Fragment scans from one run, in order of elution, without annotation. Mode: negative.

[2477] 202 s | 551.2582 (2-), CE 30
<pre>
119.0343 14
131.0342 24
143.0341 22
149.0448 17
163.0605 21
205.0703 34
520.2586 17
542.2512 29
542.7552 18
551.2573 999
601.3719 26
619.3838 25
733.4148 26
734.4175 14
777.4031 39
778.4047 16
953.4702 107
954.4732 52
</pre>

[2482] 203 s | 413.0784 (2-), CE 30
<pre>
96.9597 172
99.0084 199
113.0240 283
119.0497 157
145.0289 162
163.0394 439
175.0235 107
193.0507 278
223.0603 238
269.0443 891
284.0311 238
299.0547 881
300.0580 118
314.0417 284
329.0652 999
330.0686 165
333.0444 214
351.0551 122
</pre>

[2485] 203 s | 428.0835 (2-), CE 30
<pre>
96.9597 325
99.0084 90
113.0240 140
120.0119 54
134.0367 110
175.0388 79
193.0502 262
256.9959 84
299.0176 86
299.0556 58
314.0418 258
315.0467 73
329.0650 707
330.0686 103
351.0543 54
395.0995 999
396.1027 247
397.1000 54
</pre>

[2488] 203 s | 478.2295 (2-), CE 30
<pre>
101.0239 105
113.0240 100
119.0345 44
131.0343 35
149.0452 37
478.2291 999
479.7327 147
601.3697 26
602.3742 22
619.3815 31
620.3809 22
733.4144 18
734.4195 23
777.4019 35
778.4075 39
807.4127 209
808.4162 231
809.4188 76
</pre>

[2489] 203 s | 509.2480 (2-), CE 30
<pre>
106.6119 48
113.0239 115
131.0344 42
299.0547 110
329.0671 84
479.2354 55
827.4408 112
828.4415 47
959.4808 999
960.4821 454
961.4835 93
</pre>

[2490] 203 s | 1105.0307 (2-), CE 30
<pre>
205.0708 46
777.4025 64
778.4058 121
779.4103 69
1042.5266 155
1043.5291 108
1087.5231 64
1089.5425 89
1090.5458 70
1103.5261 305
1106.5354 999
1107.5330 56
1119.5525 88
1120.5540 65
</pre>

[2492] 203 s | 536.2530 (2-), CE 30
<pre>
113.0239 51
131.0343 36
137.0238 77
143.0344 20
149.0451 22
152.0106 34
205.0713 26
399.0909 147
527.2496 27
536.2524 999
601.3734 23
619.3832 31
733.4121 39
734.4203 13
777.4001 29
923.4597 128
924.4641 63
925.4700 14
</pre>

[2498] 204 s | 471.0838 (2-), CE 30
<pre>
113.0240 142
145.0291 62
163.0395 52
193.0343 52
269.0443 999
270.0476 149
351.0557 76
509.0761 148
527.0865 65
673.1218 84
</pre>

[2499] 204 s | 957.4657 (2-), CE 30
<pre>
157.0132 8
619.3798 10
701.3830 9
777.4019 58
778.4048 13
895.4653 35
896.4666 10
913.4763 9
957.4648 999
959.4631 14
1089.5372 9
</pre>

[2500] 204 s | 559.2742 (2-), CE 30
<pre>
117.7290 49
131.0342 56
143.0341 40
205.0703 54
470.2327 48
486.2448 250
486.7451 105
559.2738 198
925.4752 44
957.5020 206
958.5056 83
1059.5332 999
1060.5345 503
1061.5372 119
</pre>

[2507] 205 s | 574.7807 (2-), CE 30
<pre>
121.0638 51
1089.5433 999
1090.5459 664
1091.5466 216
</pre>

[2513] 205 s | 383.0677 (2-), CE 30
<pre>
99.0083 62
113.0239 86
119.0497 119
145.0288 96
163.0393 346
269.0442 999
270.0476 146
333.0444 62
351.0552 48
</pre>

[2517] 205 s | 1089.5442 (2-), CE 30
<pre>
157.0134 9
163.0603 15
205.0708 23
605.4018 9
763.4236 12
881.4874 6
1027.5454 6
1071.5341 18
1072.5332 6
1089.5421 999
1091.5287 7
</pre>

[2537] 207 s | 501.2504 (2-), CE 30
<pre>
104.8346 49
113.0238 142
131.0350 41
284.0303 88
299.0547 344
300.0592 49
329.0642 150
351.0561 57
509.0778 63
943.4855 999
944.4896 584
945.4874 186
</pre>

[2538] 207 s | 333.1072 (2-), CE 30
<pre>
87.0085 107
109.0292 97
151.0033 101
152.0108 846
161.1326 124
208.0475 90
246.1124 235
271.1073 379
317.0244 313
318.0259 153
333.1069 278
399.0912 767
400.0944 125
417.1018 999
418.1054 167
579.2069 156
607.2003 331
608.2040 94
</pre>

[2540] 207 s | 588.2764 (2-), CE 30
<pre>
124.3982 48
486.2446 79
559.2722 97
957.5005 62
1117.5378 579
1118.5413 310
1119.5524 999
</pre>

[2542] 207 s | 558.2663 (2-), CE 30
<pre>
119.0345 17
143.0343 25
163.0607 22
205.0708 40
527.2638 14
549.2595 24
549.7604 19
558.2654 999
615.3884 29
633.3981 34
715.4012 16
747.4277 39
791.4184 51
792.4194 20
891.4727 17
953.4702 75
954.4753 33
1059.5352 22
</pre>

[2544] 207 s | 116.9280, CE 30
<pre>
73.0292 111
74.0246 6
99.0085 12
99.9254 37
116.9280 999
</pre>

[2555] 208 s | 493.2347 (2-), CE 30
<pre>
113.0240 85
143.0345 42
163.0604 42
205.0710 63
329.0656 41
455.3158 47
462.2341 69
473.3246 70
478.2290 383
478.7308 203
479.2316 43
493.2341 999
587.3563 89
617.3677 49
631.3447 110
661.3533 43
779.4180 154
780.4216 66
</pre>

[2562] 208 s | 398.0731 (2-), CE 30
<pre>
99.0084 67
113.0240 111
134.0367 79
163.0393 60
193.0502 266
223.1329 107
267.1226 42
269.0443 999
270.0477 138
284.0309 44
299.0547 165
333.0449 81
527.1003 41
</pre>

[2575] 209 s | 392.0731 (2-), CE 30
<pre>
85.0292 115
99.0084 343
113.0240 136
121.0290 650
157.0135 47
299.0188 95
314.0421 332
315.0453 57
329.0652 999
330.0684 169
333.0455 53
487.0866 98
</pre>

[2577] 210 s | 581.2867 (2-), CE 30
<pre>
122.6211 50
1103.5592 999
1104.5616 549
1105.5659 104
</pre>

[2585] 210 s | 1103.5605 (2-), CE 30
<pre>
157.0134 12
161.0447 7
163.0603 21
205.0707 35
247.0811 7
473.3608 9
587.3920 9
619.4172 10
777.4386 18
895.4999 8
957.5039 5
1041.5548 10
1085.5492 22
1086.5480 7
1103.5573 999
1105.5509 10
</pre>

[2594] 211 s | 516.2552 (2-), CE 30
<pre>
111.0082 95
113.0239 213
152.0108 89
179.0351 49
249.0603 278
267.0708 337
309.0810 97
453.2971 68
473.2014 56
485.2885 206
486.2994 92
499.1766 61
811.4475 75
971.4846 66
972.4830 86
973.4953 999
974.4973 463
975.5018 102
</pre>

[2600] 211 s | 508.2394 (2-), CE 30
<pre>
106.3922 49
113.0237 97
119.0343 62
339.1793 176
339.6815 46
455.3147 293
456.3197 100
957.5018 999
958.5045 563
959.5038 153
</pre>

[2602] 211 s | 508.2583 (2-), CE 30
<pre>
106.3919 45
113.0242 73
119.0343 49
339.1796 117
455.3138 231
456.3180 44
679.3676 41
957.5008 999
958.5043 450
959.5100 108
</pre>

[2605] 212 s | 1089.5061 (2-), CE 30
<pre>
277.0914 33
337.1122 117
455.3140 492
456.3175 82
865.4536 23
1089.5090 999
</pre>

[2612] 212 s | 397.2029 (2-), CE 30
<pre>
85.0293 83
89.0241 161
99.0085 14
101.0239 17
113.0240 96
116.0110 23
131.0343 20
149.0445 25
157.0140 20
193.0502 23
269.0442 83
388.1979 12
397.2028 999
619.3826 87
620.3872 26
645.3614 205
646.3652 86
719.3898 13
</pre>

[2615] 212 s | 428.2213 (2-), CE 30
<pre>
96.9598 677
98.9556 55
113.0240 88
118.0505 50
256.9961 414
257.9985 86
258.9942 51
383.9557 47
384.2369 999
385.2410 139
395.1007 42
398.2117 67
398.9426 57
413.9650 170
665.3893 112
797.4299 855
798.4324 396
799.4326 81
</pre>

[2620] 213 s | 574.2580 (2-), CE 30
<pre>
131.0344 217
143.0343 110
145.0499 116
269.0447 181
285.0388 141
299.0555 146
329.0650 299
337.1123 269
455.3144 999
456.3171 283
544.2524 438
544.7549 249
679.3651 126
865.4459 113
1087.5413 110
1089.5417 851
1090.5432 439
1103.5621 125
</pre>

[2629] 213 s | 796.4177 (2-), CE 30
<pre>
157.0133 31
163.0393 24
175.0239 54
193.0500 205
269.0443 124
289.0551 11
333.0446 102
351.0556 29
369.0807 17
497.0909 19
527.1013 192
603.1023 11
619.3815 47
620.3843 30
719.3980 14
720.4013 11
796.4156 999
798.4255 18
</pre>

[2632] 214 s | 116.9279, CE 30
<pre>
73.0292 122
74.0245 5
99.0084 15
99.9253 33
116.9280 999
</pre>

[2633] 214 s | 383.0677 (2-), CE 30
<pre>
99.0084 60
113.0240 87
119.0498 116
145.0289 75
163.0394 335
269.0443 999
270.0477 148
333.0450 65
</pre>

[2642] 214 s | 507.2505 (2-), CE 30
<pre>
283.0229 75
284.0312 215
285.0382 135
313.0337 59
314.0399 71
397.2027 71
413.2168 68
463.1007 151
470.2313 182
470.7335 93
486.2443 999
486.7460 475
487.2483 93
795.4144 67
925.4747 63
955.4857 133
956.4890 60
957.5007 383
</pre>

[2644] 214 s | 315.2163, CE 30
<pre>
165.9901 50
272.0314 53
300.0260 999
301.0297 134
</pre>

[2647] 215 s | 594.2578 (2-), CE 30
<pre>
520.2569 54
542.2535 42
551.2582 84
572.2625 999
572.7637 579
573.2654 126
777.4022 56
995.4794 97
996.4852 45
</pre>

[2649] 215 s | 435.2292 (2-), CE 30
<pre>
96.9597 58
113.0240 141
249.0605 186
309.0804 43
316.1778 43
332.1897 128
332.6923 56
405.2184 59
811.4445 999
812.4476 446
813.4523 79
</pre>

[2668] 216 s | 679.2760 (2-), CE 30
<pre>
284.0312 274
285.0358 51
299.0546 999
300.0584 130
486.2426 134
486.7476 69
1015.5058 510
1016.5104 249
1017.5129 50
</pre>

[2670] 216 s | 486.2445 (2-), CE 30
<pre>
113.0239 98
205.0706 36
269.0443 156
346.1692 46
382.1989 37
397.2028 144
397.7042 62
413.2162 91
413.7177 40
470.2314 361
470.7329 163
471.2342 36
477.2387 41
486.2443 999
795.4133 151
796.4163 68
827.4397 84
828.4422 37
</pre>

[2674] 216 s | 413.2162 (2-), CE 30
<pre>
87.0448 40
89.0241 51
101.0241 51
113.0240 49
119.0347 23
382.1978 123
382.6996 45
397.2029 557
397.7045 233
398.2058 45
403.2025 37
413.2163 999
617.3674 48
618.3712 32
695.3604 41
707.3615 45
765.4044 30
</pre>

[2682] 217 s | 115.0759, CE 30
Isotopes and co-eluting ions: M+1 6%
<pre>
114.0557 53
114.9338 17
115.0760 999
115.0973 7
</pre>

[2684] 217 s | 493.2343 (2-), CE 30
<pre>
113.0240 39
143.0345 25
205.0707 36
298.0465 41
420.2055 28
449.1219 81
462.2330 23
484.2279 40
485.3249 64
493.2340 999
503.3350 60
585.3401 32
599.3562 27
617.3660 79
618.3704 28
661.3563 99
662.3597 37
761.4064 23
</pre>

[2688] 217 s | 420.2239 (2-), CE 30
<pre>
89.0240 156
96.9597 224
101.0239 127
113.0240 107
201.1488 413
202.1523 88
229.1793 85
285.0376 89
289.1797 82
315.0508 87
359.2784 999
360.2807 334
361.2903 140
388.1989 76
661.3605 110
779.4182 74
781.4349 652
782.4367 254
</pre>

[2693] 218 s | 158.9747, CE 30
<pre>
100.9332 999
101.9333 64
</pre>

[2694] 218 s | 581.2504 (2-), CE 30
<pre>
131.0342 318
143.0344 285
193.0342 765
205.0711 291
285.0396 254
337.1123 454
346.1686 716
346.6694 250
455.3140 667
495.1880 337
551.2397 999
551.7388 645
693.3461 644
1000.5138 217
1101.5397 283
1102.5410 252
1103.5586 878
1104.5612 475
</pre>

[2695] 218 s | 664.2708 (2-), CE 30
<pre>
193.0499 41
223.1334 40
269.0443 999
270.0474 137
285.0383 48
417.1012 54
1015.5062 330
1016.5092 160
</pre>

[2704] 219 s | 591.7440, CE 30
<pre>
269.0443 999
270.0478 142
285.0389 50
413.2180 50
</pre>

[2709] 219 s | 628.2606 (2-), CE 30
<pre>
269.0442 999
270.0475 125
661.3555 73
925.4752 66
987.4755 465
988.4783 225
989.4799 44
</pre>

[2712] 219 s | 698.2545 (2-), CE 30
<pre>
269.0442 780
270.0474 102
285.0391 759
286.0426 104
661.3549 74
841.4179 999
842.4209 422
843.4236 64
</pre>

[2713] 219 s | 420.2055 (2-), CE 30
<pre>
89.0241 38
99.0084 18
101.0239 51
113.0240 38
119.0342 17
247.1364 24
330.1747 19
359.2775 19
420.2055 999
485.3244 43
503.3348 54
585.3406 35
599.3568 21
617.3665 51
618.3703 19
661.3564 82
662.3594 32
695.3595 20
</pre>

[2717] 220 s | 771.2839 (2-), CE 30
<pre>
269.0442 907
270.0476 106
285.0390 867
286.0421 105
299.0553 64
329.0647 69
661.3560 101
925.4724 86
987.4752 999
988.4785 440
989.4809 90
</pre>

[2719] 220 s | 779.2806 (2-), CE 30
<pre>
285.0390 999
286.0421 137
661.3566 65
925.4745 53
987.4749 534
988.4781 242
989.4792 42
</pre>

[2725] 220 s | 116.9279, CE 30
<pre>
73.0292 124
74.0244 6
99.0083 14
99.9254 40
116.9280 999
</pre>

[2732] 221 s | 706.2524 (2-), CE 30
<pre>
285.0390 999
286.0426 133
661.3561 55
841.4180 693
842.4214 271
843.4255 48
</pre>

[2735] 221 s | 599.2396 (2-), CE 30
<pre>
135.0449 78
151.0029 56
152.0107 64
269.0444 96
285.0392 999
286.0417 149
329.0669 51
358.1392 145
359.1433 56
413.2189 63
420.2061 116
478.1944 116
479.1978 53
523.1968 67
869.4493 382
870.4499 184
913.4276 79
914.4507 52
</pre>

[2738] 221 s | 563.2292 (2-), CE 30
<pre>
137.0237 59
285.0391 999
286.0424 132
661.3557 62
779.4210 52
841.4188 566
842.4213 232
</pre>

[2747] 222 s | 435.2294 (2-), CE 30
<pre>
96.9598 84
113.0240 67
649.3943 59
811.4449 999
812.4478 418
813.4523 96
</pre>

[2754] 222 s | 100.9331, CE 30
<pre>
55.0188 9
57.0344 16
59.0136 23
73.0292 63
100.9332 999
</pre>

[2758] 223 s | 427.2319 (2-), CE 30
<pre>
99.9253 145
100.9333 679
113.0242 174
116.9281 997
237.0222 128
249.0579 136
293.0473 407
322.0501 345
327.2153 176
329.0656 129
373.1093 677
374.1117 132
384.2372 443
391.1202 649
392.1228 135
795.4485 999
796.4503 446
797.4572 145
</pre>

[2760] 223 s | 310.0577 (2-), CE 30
<pre>
113.0239 60
134.0367 77
160.0158 97
175.0393 500
176.0429 44
193.0499 98
269.0443 999
270.0477 136
291.1952 126
296.0317 61
427.0654 83
</pre>

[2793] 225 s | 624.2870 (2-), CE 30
<pre>
1103.5612 43
1145.5684 999
1146.5723 595
1147.5721 145
</pre>

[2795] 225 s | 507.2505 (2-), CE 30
<pre>
113.0239 55
284.0304 55
299.0176 57
301.0340 59
314.0408 63
315.0500 89
397.2040 106
413.2165 66
463.1009 402
464.1037 84
470.2316 260
470.7327 129
486.2444 999
486.7461 490
487.2475 107
795.4138 99
827.4393 58
955.4836 108
</pre>

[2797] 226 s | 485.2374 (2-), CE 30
<pre>
113.0239 43
143.0342 30
163.0603 29
205.0707 46
241.0012 90
412.2072 23
439.3197 24
469.3297 50
470.2312 36
476.2314 43
485.2359 999
487.3398 69
488.3428 24
569.3458 29
601.3715 101
602.3752 38
645.3609 125
646.3640 41
</pre>

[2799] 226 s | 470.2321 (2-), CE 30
<pre>
101.0240 26
113.0240 59
131.0345 44
143.0345 35
205.0711 40
269.0443 155
397.2020 23
439.3192 36
455.2256 54
461.2254 41
470.2316 999
487.3408 82
569.3458 32
601.3717 112
602.3760 35
645.3610 104
646.3643 42
765.4025 44
</pre>

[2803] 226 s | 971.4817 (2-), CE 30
<pre>
157.0134 7
163.0605 10
205.0710 16
469.3305 7
487.3401 21
569.3455 7
601.3708 28
645.3609 69
646.3635 14
745.4130 7
763.4232 30
764.4245 9
909.4804 64
910.4843 18
953.4700 18
954.4727 6
971.4803 999
973.4765 11
</pre>

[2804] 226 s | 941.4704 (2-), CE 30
<pre>
157.0135 9
205.0706 12
439.3199 7
487.3398 28
569.3459 8
601.3711 25
645.3609 76
646.3636 13
715.4021 8
733.4125 24
869.4495 19
879.4704 59
880.4720 17
897.4805 8
923.4582 17
941.4701 999
957.4991 7
971.4790 22
</pre>

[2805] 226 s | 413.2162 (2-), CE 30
<pre>
87.0448 59
89.0240 57
99.0084 36
101.0240 84
113.0240 68
120.0119 59
211.1332 53
329.0649 50
382.1977 167
382.7000 70
397.2029 678
397.7045 300
398.2052 58
403.2024 48
413.2141 999
695.3629 45
707.3641 66
765.4039 43
</pre>

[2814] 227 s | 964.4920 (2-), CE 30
<pre>
205.0708 44
645.3600 71
909.4807 63
955.4867 80
956.4932 60
957.5013 957
958.5040 386
959.5034 57
971.4807 999
972.4833 446
973.4847 76
</pre>

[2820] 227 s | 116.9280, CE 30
<pre>
73.0292 141
74.0245 6
99.0084 16
99.9254 37
116.9280 999
</pre>

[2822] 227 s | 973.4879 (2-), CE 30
<pre>
163.0603 18
205.0707 30
487.3393 21
488.3442 27
601.3699 22
602.3748 45
603.3779 17
645.3606 45
646.3637 94
647.3675 40
764.4271 44
765.4283 21
910.4841 94
911.4861 61
954.4745 26
955.4804 20
971.4866 130
973.4844 999
</pre>

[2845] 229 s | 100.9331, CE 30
<pre>
55.0188 9
57.0344 17
59.0136 22
73.0292 59
100.9332 999
</pre>

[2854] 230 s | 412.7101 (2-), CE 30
<pre>
89.0241 131
99.0083 60
101.0240 190
113.0241 129
119.0345 72
329.0649 49
382.1974 119
397.2030 592
397.7048 133
412.7099 999
469.3300 96
487.3406 155
488.3438 51
569.3477 77
601.3717 175
602.3758 62
645.3618 209
646.3641 95
</pre>

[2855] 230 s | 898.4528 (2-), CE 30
<pre>
601.3712 53
645.3609 126
646.3645 46
763.4234 53
825.4232 999
826.4262 463
827.4285 124
854.4172 55
909.4795 48
971.4806 814
972.4830 412
973.4861 121
</pre>

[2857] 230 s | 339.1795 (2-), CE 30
<pre>
75.0084 103
83.0499 46
85.0292 99
113.0239 60
116.0110 31
157.0134 21
330.1738 14
339.1794 999
455.3144 14
503.3355 262
504.3393 74
505.3385 11
533.3091 25
599.3525 23
603.3511 34
604.3536 12
</pre>

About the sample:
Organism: Medicago sativa (alfalfa silage)
Mass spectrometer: Thermo Orbitrap Exploris 120
Treatment: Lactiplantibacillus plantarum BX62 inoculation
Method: negative mode
Material: alfalfa silage
Sample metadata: factor: BX62 inoculation; chromatography: Reversed phase; Phenomenex Kinetex HILIC (50 x 2.1 mm, 2.6 μm); sample source: BX62 Silage
Data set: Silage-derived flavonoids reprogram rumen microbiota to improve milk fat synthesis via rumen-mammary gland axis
